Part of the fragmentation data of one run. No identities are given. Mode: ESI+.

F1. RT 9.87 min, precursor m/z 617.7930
201.0742 (6), 213.9614 (8), 232.1523 (14), 233.1556 (5), 261.1850 (25), 275.1636 (7), 317.2698 (13), 358.1966 (7), 360.1877 (7), 362.1046 (5), 363.0963 (12), 386.2210 (20), 388.2481 (11), 401.2182 (10), 402.1843 (9), 421.1761 (6), 451.2650 (6), 453.2654 (12), 455.3527 (6), 471.3053 (16), 472.2893 (7), 489.2043 (8), 529.1091 (20), 530.1962 (8), 536.8362 (5), 572.2117 (9), 581.2673 (6), 582.1715 (6), 583.2233 (8), 587.0558 (6), 598.2281 (12), 598.9724 (9), 599.3397 (37), 600.2639 (100), 601.1932 (71), 602.2461 (25)

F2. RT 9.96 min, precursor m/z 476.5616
230.0320 (2), 231.1851 (1), 256.0567 (1), 260.1198 (1), 278.0283 (2), 292.0466 (3), 302.1157 (2), 328.2333 (1), 329.1342 (1), 337.2396 (1), 422.3047 (18), 423.2840 (5), 424.2506 (1), 440.2890 (80), 441.2994 (28), 442.3271 (7), 457.3369 (2), 458.2494 (100), 459.2515 (30), 460.3174 (4)

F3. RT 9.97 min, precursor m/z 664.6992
218.0878 (3), 336.1166 (5), 337.1461 (1), 338.1543 (3), 354.1924 (5), 356.2454 (1), 369.0405 (1), 433.2713 (1), 449.2462 (1), 451.2723 (3), 453.1546 (2), 460.1808 (1), 479.2711 (3), 480.1606 (1), 493.1501 (1), 495.1635 (1), 533.3119 (2), 535.2952 (1), 539.2979 (1), 549.1819 (3), 549.4160 (1), 550.4355 (2), 551.2670 (11), 552.3329 (3), 553.2188 (57), 564.2966 (2), 565.3019 (2), 606.2696 (6), 607.3823 (3), 620.3406 (3), 621.2990 (2), 645.4398 (5), 646.2971 (100), 647.3107 (32), 648.3199 (6)

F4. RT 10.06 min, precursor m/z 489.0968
230.0805 (3), 248.0786 (2), 252.0087 (3), 256.0112 (2), 262.0405 (1), 263.0576 (2), 264.0368 (12), 265.0404 (2), 274.0350 (3), 290.0714 (10), 292.0676 (6), 293.0018 (1), 298.1017 (2), 314.0895 (1), 316.0709 (5), 316.2491 (1), 320.1095 (2), 332.1173 (5), 334.1711 (2), 342.0628 (2), 344.0443 (2), 348.0280 (1), 358.0533 (1), 358.2930 (1), 359.0355 (1), 374.1021 (4), 376.1646 (4), 436.3435 (23), 452.2034 (2), 454.2764 (90), 455.2416 (8), 469.2616 (2), 470.2806 (54), 471.2755 (20), 472.2679 (100), 473.2379 (6)

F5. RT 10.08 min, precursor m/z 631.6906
185.0603 (3), 214.0866 (16), 232.1425 (26), 233.1411 (5), 236.2717 (3), 257.1808 (3), 275.2080 (26), 276.2302 (5), 283.1594 (10), 285.1245 (4), 301.0607 (8), 313.1800 (4), 331.1972 (20), 332.3398 (6), 349.3062 (14), 350.3023 (5), 372.2788 (6), 377.2411 (7), 382.1875 (7), 400.2185 (27), 401.3125 (9), 451.1670 (7), 467.2480 (8), 484.3204 (3), 485.2834 (21), 486.3237 (8), 487.4398 (3), 502.2991 (4), 585.1808 (3), 595.2878 (3), 596.3160 (7), 597.2112 (3), 613.3579 (29), 614.3286 (100), 615.3386 (27), 616.3217 (7)

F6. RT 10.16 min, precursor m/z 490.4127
218.0987 (1), 230.0210 (2), 248.1023 (1), 256.0619 (2), 257.0476 (1), 274.0779 (2), 292.0992 (5), 298.1413 (2), 316.1042 (2), 436.3386 (16), 437.3556 (6), 438.2549 (1), 454.3140 (75), 455.2642 (25), 456.3041 (5), 472.2826 (100), 473.2451 (30), 474.2314 (4)

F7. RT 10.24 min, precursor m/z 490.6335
230.0440 (2), 231.0535 (1), 248.0769 (2), 256.1179 (4), 274.0430 (2), 292.0566 (6), 298.1410 (2), 316.1085 (3), 317.1484 (1), 436.3163 (14), 437.3015 (6), 438.2863 (1), 454.3052 (76), 455.2589 (28), 456.3199 (5), 472.2904 (100), 473.2939 (30), 474.2887 (3)

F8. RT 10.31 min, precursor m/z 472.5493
248.0141 (1), 274.0775 (4), 275.1035 (1), 316.1573 (14), 317.1216 (2), 342.1740 (4), 358.1898 (3), 454.2932 (100), 455.2845 (32), 456.2501 (4)

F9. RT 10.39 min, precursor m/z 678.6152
232.8706 (2), 301.2096 (2), 310.0848 (2), 338.1081 (2), 350.1053 (2), 370.2432 (3), 398.3446 (2), 465.2558 (2), 476.2717 (2), 507.2691 (7), 508.1506 (2), 533.2621 (6), 535.2094 (2), 543.7467 (2), 547.2568 (2), 550.3032 (2), 551.2712 (4), 553.2147 (42), 565.2560 (9), 567.2028 (53), 576.3581 (2), 579.1949 (3), 585.2090 (2), 606.2229 (6), 620.2882 (40), 621.2385 (6), 621.3891 (3), 622.2057 (2), 634.2233 (11), 641.0529 (2), 642.4136 (4), 643.1243 (3), 659.3304 (18), 660.3400 (100), 661.3273 (47), 662.3249 (9)

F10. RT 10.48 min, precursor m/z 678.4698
214.1358 (6), 232.0197 (12), 277.1171 (5), 306.1444 (3), 350.2180 (5), 352.1349 (4), 370.0447 (3), 376.3453 (5), 446.2522 (7), 447.3257 (7), 467.2376 (4), 491.2271 (5), 531.1948 (6), 532.3383 (6), 533.4008 (17), 547.3300 (8), 549.2480 (4), 551.3306 (29), 552.3546 (12), 553.1497 (6), 563.3049 (3), 565.3079 (10), 567.2119 (26), 578.2922 (4), 620.3002 (21), 621.2617 (5), 634.3542 (39), 635.2930 (15), 640.3647 (4), 641.3882 (9), 658.4146 (58), 659.4247 (84), 660.3668 (100), 661.3098 (35), 662.3331 (23), 663.3085 (8)

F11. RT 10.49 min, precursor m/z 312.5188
109.1406 (8), 111.1423 (5), 123.1072 (5), 137.1236 (4), 151.1105 (4), 164.8189 (2), 165.1450 (1), 193.1377 (2), 207.2556 (2), 212.1871 (11), 253.1893 (1), 277.2774 (5), 294.2819 (100), 295.2892 (23), 296.2806 (1)

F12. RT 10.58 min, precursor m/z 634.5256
181.9906 (4), 218.0946 (8), 250.0538 (4), 308.1546 (15), 322.1620 (25), 323.1113 (5), 336.1575 (67), 337.1226 (8), 349.1487 (13), 354.2059 (8), 355.2653 (4), 363.1742 (5), 421.2376 (54), 422.1706 (9), 435.2069 (45), 436.2216 (7), 439.2380 (7), 449.2403 (100), 450.1680 (26), 451.2431 (6), 463.2501 (40), 464.1982 (11), 479.4816 (3), 507.2790 (10), 516.3405 (15), 517.2772 (6), 521.2444 (81), 522.2770 (18), 534.2214 (4), 535.2197 (69), 536.2745 (11), 549.2666 (32), 550.2721 (7), 562.2502 (43), 563.2463 (5), 606.3394 (11)

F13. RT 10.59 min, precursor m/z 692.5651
232.1491 (17), 234.1070 (9), 250.1487 (7), 322.1559 (6), 334.1204 (9), 338.1304 (25), 350.1594 (46), 351.1546 (7), 352.1300 (62), 353.1853 (12), 354.1496 (6), 356.1857 (8), 366.1710 (7), 368.1456 (10), 370.1617 (12), 461.0745 (5), 463.2739 (12), 465.2485 (10), 479.2910 (11), 481.2401 (7), 547.2913 (5), 549.2186 (6), 561.2445 (12), 565.2408 (65), 566.2380 (19), 567.3489 (6), 579.2567 (68), 580.2614 (21), 581.3408 (10), 606.3969 (5), 634.3036 (21), 635.2854 (10), 646.3405 (5), 648.2918 (7), 674.3625 (100), 675.3267 (47)

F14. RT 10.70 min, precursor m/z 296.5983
111.1346 (100), 123.0450 (28), 124.9349 (19), 254.1464 (16), 277.0540 (16)

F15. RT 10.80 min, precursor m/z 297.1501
111.0140 (46), 112.9585 (18), 127.1048 (5), 136.0528 (100), 268.2044 (15), 277.1354 (5)

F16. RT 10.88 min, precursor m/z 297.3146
111.0619 (40), 125.0666 (16), 136.1464 (5), 152.9946 (11), 159.1156 (3), 167.2093 (3), 179.1153 (5), 181.0533 (4), 241.1319 (6), 243.1385 (8), 249.1467 (16), 274.0539 (3), 277.1992 (100), 277.9313 (11), 278.1250 (1), 278.9280 (8), 279.1776 (7)

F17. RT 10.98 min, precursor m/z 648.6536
218.1065 (10), 219.0121 (3), 250.0553 (5), 308.0923 (4), 322.1401 (32), 323.0943 (3), 336.1328 (67), 337.1321 (17), 338.1008 (3), 340.2228 (5), 350.2049 (6), 354.1165 (7), 363.1468 (4), 364.1800 (2), 421.2285 (3), 422.1064 (2), 435.2321 (63), 436.2603 (11), 449.2560 (16), 463.2169 (32), 464.2818 (7), 479.1522 (3), 507.2408 (2), 521.2491 (10), 535.2401 (100), 536.2631 (26), 537.2833 (2), 548.3158 (2), 549.2774 (54), 550.2700 (4), 551.2531 (2), 563.2701 (4), 564.2413 (4), 566.2536 (2), 604.3602 (2), 620.2698 (2)

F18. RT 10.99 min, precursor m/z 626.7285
182.0745 (5), 186.1140 (11), 196.1274 (100), 197.0943 (14), 200.0260 (5), 210.1924 (9), 214.1005 (61), 215.1006 (7), 228.1046 (2), 232.0935 (4), 300.1599 (2), 314.2025 (11), 384.4542 (2), 385.1823 (13), 386.1486 (3), 399.2076 (2), 413.1940 (36), 414.3034 (7), 427.2547 (7), 428.2602 (3), 431.2442 (4), 442.2406 (3), 467.1807 (3), 485.2448 (11), 486.2069 (5), 498.2727 (2), 499.2420 (3), 513.2495 (52), 514.0470 (3), 514.2827 (9), 526.2820 (5), 527.2787 (4), 598.3140 (61), 599.2789 (6), 608.2266 (3), 609.2778 (2)

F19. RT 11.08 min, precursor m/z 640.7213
186.0798 (7), 196.0815 (100), 197.1265 (14), 198.1450 (2), 210.1302 (1), 214.0933 (50), 215.1230 (7), 314.1347 (6), 315.2887 (1), 398.9525 (1), 409.2163 (1), 414.1294 (1), 414.3615 (1), 427.2367 (28), 428.2993 (5), 444.9957 (4), 445.1768 (3), 499.3289 (1), 514.3280 (1), 527.2630 (37), 528.2882 (14), 529.0614 (1), 612.3241 (13), 613.2820 (6), 622.3110 (1)

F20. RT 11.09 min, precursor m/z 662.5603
196.1287 (2), 218.1365 (16), 219.0576 (3), 236.0583 (2), 336.1598 (98), 337.1686 (19), 338.1647 (4), 354.1354 (12), 355.1632 (1), 449.2437 (31), 450.1964 (7), 451.2933 (1), 467.2668 (2), 478.1407 (1), 549.2480 (100), 550.2512 (26), 551.2639 (2), 619.3867 (1), 643.2836 (2)

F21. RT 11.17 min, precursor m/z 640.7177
186.1168 (7), 187.1373 (2), 196.1069 (100), 197.1300 (12), 198.1490 (1), 200.1388 (1), 210.0368 (1), 214.1226 (50), 215.1176 (8), 268.1349 (4), 269.0711 (1), 314.2177 (3), 315.0880 (1), 399.1979 (2), 427.2484 (27), 428.2608 (4), 445.0261 (1), 445.3773 (1), 499.2599 (1), 527.2738 (40), 528.2814 (10), 611.7542 (1), 612.3289 (17), 613.3531 (4), 614.3068 (2)

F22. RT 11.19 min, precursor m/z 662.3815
214.2213 (2), 218.0833 (11), 219.1305 (2), 220.1267 (1), 232.0632 (4), 236.0799 (4), 254.0714 (1), 303.2093 (3), 304.3525 (2), 336.1790 (95), 337.1732 (18), 338.1497 (2), 354.1425 (11), 355.2442 (1), 360.2569 (2), 401.3172 (1), 429.3404 (2), 449.2566 (40), 450.2592 (7), 451.2145 (1), 467.2505 (2), 513.2964 (1), 514.3463 (3), 549.2916 (100), 550.2679 (18), 551.3079 (4), 562.2516 (2), 619.2817 (1), 641.3313 (1), 642.3375 (7), 643.3581 (10), 644.3355 (3), 645.4301 (2)

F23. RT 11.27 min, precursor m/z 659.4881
196.0403 (1), 217.2092 (1), 218.1413 (1), 232.0404 (3), 236.0847 (1), 303.2369 (3), 336.2051 (7), 359.0844 (1), 377.1469 (1), 400.3021 (1), 428.2707 (1), 549.2621 (5), 639.1612 (1), 640.3702 (100), 641.3116 (60), 642.3359 (22), 643.3426 (5), 644.4209 (2)

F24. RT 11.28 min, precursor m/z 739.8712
382.0541 (4), 480.6878 (34), 481.1377 (96), 482.0844 (37), 499.2638 (35), 500.0948 (54), 577.2436 (10), 591.0851 (15), 639.7719 (11), 640.1908 (100), 640.3883 (23), 641.2716 (18), 693.2399 (9), 693.4309 (12), 695.2103 (12)

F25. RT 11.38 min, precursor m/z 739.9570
260.1158 (21), 277.3328 (6), 329.2093 (26), 346.7120 (24), 399.2722 (31), 417.1777 (8), 419.0242 (23), 435.1159 (38), 465.9910 (43), 479.3291 (3), 481.0482 (44), 481.2256 (34), 482.2092 (15), 497.1107 (5), 499.1356 (46), 513.1782 (19), 523.0527 (9), 538.5217 (13), 544.0219 (33), 552.4287 (18), 556.6781 (100), 576.0842 (47), 640.0548 (24), 640.2981 (82), 640.4864 (28), 641.0576 (21), 641.3500 (76), 642.4599 (7), 653.6370 (15), 661.5526 (12), 693.4681 (11), 694.3484 (40), 695.1475 (24), 704.1454 (7), 720.3654 (35), 729.9595 (35)

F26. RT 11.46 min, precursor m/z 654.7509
186.1544 (4), 187.1021 (1), 196.1469 (71), 197.1086 (9), 200.0692 (4), 210.1388 (100), 211.1216 (11), 214.1005 (41), 215.1054 (5), 228.0761 (21), 229.0971 (4), 282.1099 (1), 314.1514 (6), 328.2326 (3), 359.1782 (1), 399.1576 (2), 413.1711 (2), 414.2050 (2), 427.3027 (10), 428.2811 (3), 441.2590 (22), 442.2866 (7), 443.3172 (1), 445.1469 (4), 456.0859 (1), 459.0869 (3), 527.2432 (24), 528.2710 (6), 529.2501 (1), 541.3377 (37), 542.2906 (10), 543.3514 (1), 625.9055 (1), 626.3739 (19), 627.4040 (4), 636.2880 (4)

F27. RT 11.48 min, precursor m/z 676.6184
196.0905 (3), 210.0483 (1), 218.1040 (12), 219.0599 (2), 232.1035 (9), 233.1838 (2), 236.1343 (6), 250.1227 (3), 254.1158 (1), 268.1182 (2), 305.2407 (1), 336.1763 (100), 337.1786 (24), 338.1293 (3), 350.1882 (62), 351.1851 (7), 352.2488 (2), 354.2018 (11), 355.2178 (1), 367.2570 (1), 368.1678 (9), 369.2108 (1), 449.2713 (16), 450.1991 (4), 463.2593 (35), 464.2347 (7), 465.2054 (2), 467.3251 (2), 481.2163 (2), 549.2583 (61), 550.2634 (14), 563.2759 (99), 564.2823 (30), 565.2582 (3), 576.2607 (3), 657.4857 (1)

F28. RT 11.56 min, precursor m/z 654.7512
186.1870 (7), 196.1022 (84), 197.1316 (8), 200.1212 (4), 210.1115 (100), 211.1136 (9), 214.1069 (49), 215.1468 (6), 228.1338 (24), 229.1354 (4), 246.0701 (2), 282.1900 (2), 314.1501 (8), 328.1855 (2), 413.1000 (3), 414.0771 (2), 426.8589 (2), 427.2302 (12), 428.1896 (5), 441.2976 (38), 442.2616 (8), 444.7447 (2), 445.2074 (3), 459.2951 (2), 513.3491 (3), 526.2977 (2), 527.2499 (31), 528.2610 (7), 529.1253 (2), 541.2871 (38), 542.2830 (10), 543.2614 (4), 625.8342 (2), 626.3463 (24), 627.2778 (3), 636.2989 (3)

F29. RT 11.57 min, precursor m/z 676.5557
196.0788 (2), 218.1099 (12), 219.1470 (2), 232.1091 (7), 236.1559 (4), 237.1472 (1), 247.1097 (4), 250.2155 (1), 303.2866 (3), 336.1877 (87), 337.1541 (18), 338.1565 (3), 350.1876 (46), 351.2121 (10), 352.1982 (2), 354.1690 (6), 368.1837 (5), 428.3128 (3), 449.2452 (17), 450.3315 (2), 463.2599 (30), 464.2922 (5), 467.2241 (2), 481.2562 (2), 513.3363 (3), 521.3257 (1), 549.2720 (43), 550.2515 (14), 551.2888 (2), 563.2618 (100), 564.2747 (21), 565.3331 (5), 576.2968 (1), 656.3342 (7), 657.3477 (2), 658.4162 (2)

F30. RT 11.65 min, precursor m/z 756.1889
228.2091 (12), 287.0530 (11), 331.2131 (12), 340.9906 (16), 371.1156 (23), 473.1783 (13), 481.0173 (26), 481.3121 (12), 483.0895 (10), 483.2664 (16), 490.2401 (11), 494.9561 (36), 495.1458 (33), 497.1689 (92), 499.1779 (13), 513.2836 (41), 514.2147 (59), 514.6224 (27), 515.1570 (25), 539.1466 (13), 568.0840 (16), 571.7511 (11), 578.8046 (28), 579.6039 (25), 593.9066 (75), 594.6469 (15), 653.9310 (18), 654.2641 (100), 654.3935 (35), 655.1781 (27), 655.4428 (41), 675.5529 (22), 708.3888 (17), 710.2097 (23), 711.2415 (14), 739.3681 (17)

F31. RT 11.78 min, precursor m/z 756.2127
395.1143 (12), 442.2049 (4), 460.0848 (37), 481.1587 (45), 483.0532 (34), 484.1156 (13), 496.4304 (36), 497.2421 (38), 499.2380 (24), 513.0609 (6), 513.3237 (4), 525.2126 (44), 534.6163 (57), 558.1797 (17), 571.4594 (11), 578.5857 (45), 590.0537 (22), 624.4894 (9), 654.3166 (100), 655.3578 (32), 656.4000 (51), 664.3549 (10), 667.0854 (62), 676.4905 (38), 677.9910 (18), 678.2461 (38), 679.8965 (10), 693.6158 (28), 707.3323 (7), 709.2728 (30), 710.3654 (9), 711.3141 (40), 718.3969 (49), 738.3660 (21), 756.2098 (10)

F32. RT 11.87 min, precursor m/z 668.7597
196.1356 (24), 197.1411 (3), 199.9209 (2), 200.1352 (3), 210.1396 (100), 211.1539 (12), 212.0452 (1), 214.1167 (13), 215.0830 (3), 228.1113 (35), 229.1596 (3), 314.0883 (3), 328.2161 (4), 329.2052 (1), 360.2632 (1), 441.2826 (23), 442.2631 (3), 455.3213 (6), 456.3264 (2), 459.0750 (4), 514.3262 (1), 541.3073 (33), 542.3180 (7), 555.3385 (12), 556.2599 (5), 640.3489 (16), 641.1172 (1), 641.3642 (1), 650.2490 (1), 651.8032 (1)

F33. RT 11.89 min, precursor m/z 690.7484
196.0786 (1), 210.1081 (2), 218.0932 (6), 219.0536 (1), 232.1088 (20), 236.1337 (3), 250.2040 (4), 322.0731 (2), 336.1526 (46), 337.1427 (7), 350.1574 (100), 351.1931 (21), 352.1232 (3), 354.1411 (5), 355.2012 (2), 368.1617 (14), 369.1982 (2), 463.2544 (32), 464.2477 (7), 465.2763 (2), 477.2971 (12), 478.2477 (2), 481.1935 (2), 482.2416 (1), 495.2108 (2), 563.2882 (96), 564.2969 (23), 565.2882 (5), 577.2451 (45), 578.3430 (11), 579.1675 (1), 646.3654 (2), 671.3267 (1)

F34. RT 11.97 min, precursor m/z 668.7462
186.1184 (1), 196.1395 (21), 197.1187 (1), 200.0942 (4), 210.1285 (100), 211.0751 (13), 214.0679 (7), 215.1929 (2), 228.1101 (29), 229.1528 (5), 246.1834 (2), 282.1562 (1), 296.1757 (1), 314.1593 (2), 328.1980 (4), 441.2542 (16), 442.2074 (5), 455.2617 (8), 456.3016 (3), 459.1487 (2), 473.0704 (2), 513.3300 (1), 541.2590 (26), 542.2761 (9), 543.2839 (1), 555.2682 (8), 556.2792 (2), 568.3368 (2), 640.3688 (9), 641.4113 (3)

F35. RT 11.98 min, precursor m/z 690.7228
218.0858 (4), 219.0507 (1), 232.1216 (18), 233.1422 (1), 236.1093 (1), 250.1224 (5), 251.1623 (2), 336.1428 (50), 337.1305 (7), 338.2315 (2), 350.1850 (97), 351.1376 (19), 352.1292 (2), 354.2074 (7), 355.0969 (2), 368.1917 (9), 369.2350 (2), 435.2331 (1), 463.2157 (31), 464.2608 (10), 465.2926 (2), 477.2823 (13), 478.1215 (2), 495.1953 (2), 548.4908 (2), 563.2634 (100), 564.2592 (23), 565.2949 (2), 576.3180 (1), 577.2808 (47), 578.3292 (10), 579.2412 (2), 646.4126 (3)

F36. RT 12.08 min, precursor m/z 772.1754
341.3146 (84), 417.4280 (62), 421.3960 (26), 453.1784 (68), 471.1154 (24), 485.3975 (28), 497.0622 (57), 498.2094 (22), 498.9905 (31), 500.2212 (15), 510.9596 (51), 515.1426 (6), 515.6153 (27), 516.0956 (8), 518.1484 (5), 518.3347 (62), 538.2084 (17), 548.8577 (67), 560.9589 (33), 561.4036 (30), 570.2720 (100), 573.5739 (8), 578.6108 (7), 590.8353 (21), 594.9622 (65), 668.4969 (49), 690.3493 (56), 692.8972 (20), 698.3290 (10), 724.3974 (35), 726.2092 (36), 740.2393 (13)

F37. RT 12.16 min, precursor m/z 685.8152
210.1374 (3), 668.3905 (100), 669.3243 (39), 670.2911 (2)

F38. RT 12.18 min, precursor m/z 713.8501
196.1471 (2), 210.1314 (20), 211.1523 (3), 214.0658 (2), 228.1354 (5), 441.2798 (5), 455.3405 (1), 459.3738 (2), 541.2365 (1), 542.2879 (2), 640.4233 (4), 668.3843 (100), 669.3198 (26), 670.3986 (4), 690.3992 (1)

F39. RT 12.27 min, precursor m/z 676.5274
210.1469 (4), 218.1080 (16), 232.1263 (9), 236.1579 (6), 249.9756 (2), 251.0807 (2), 336.1470 (100), 337.1470 (20), 338.1930 (2), 350.1766 (59), 351.1169 (9), 351.2607 (2), 354.2001 (10), 355.1671 (6), 368.2126 (4), 421.0533 (2), 440.1537 (2), 443.1750 (2), 449.2888 (17), 450.2490 (3), 463.2439 (31), 464.2068 (8), 465.3097 (2), 481.2710 (2), 482.2203 (2), 547.2682 (3), 549.2664 (52), 550.3094 (17), 563.2889 (96), 564.3577 (25), 565.2166 (2), 632.3697 (2), 668.3445 (78), 669.3552 (19), 670.4354 (2), 674.4387 (3)

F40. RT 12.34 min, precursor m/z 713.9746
196.2126 (2), 198.0217 (1), 210.1089 (19), 211.0806 (1), 214.0153 (2), 228.1253 (7), 441.2462 (4), 455.2794 (2), 541.2615 (4), 542.3282 (2), 640.3160 (3), 641.1874 (2), 666.9051 (1), 668.3552 (100), 669.3678 (38), 670.3643 (6), 688.7554 (1), 696.5162 (2)

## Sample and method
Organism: Fungi
Acquired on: amaZon X
Preparation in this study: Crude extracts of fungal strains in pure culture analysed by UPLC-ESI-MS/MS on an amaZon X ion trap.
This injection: material: crude extract of pure fungal culture; method: UPLC-ESI-MS/MS, amaZon X; setting: root endosphere isolate
Project: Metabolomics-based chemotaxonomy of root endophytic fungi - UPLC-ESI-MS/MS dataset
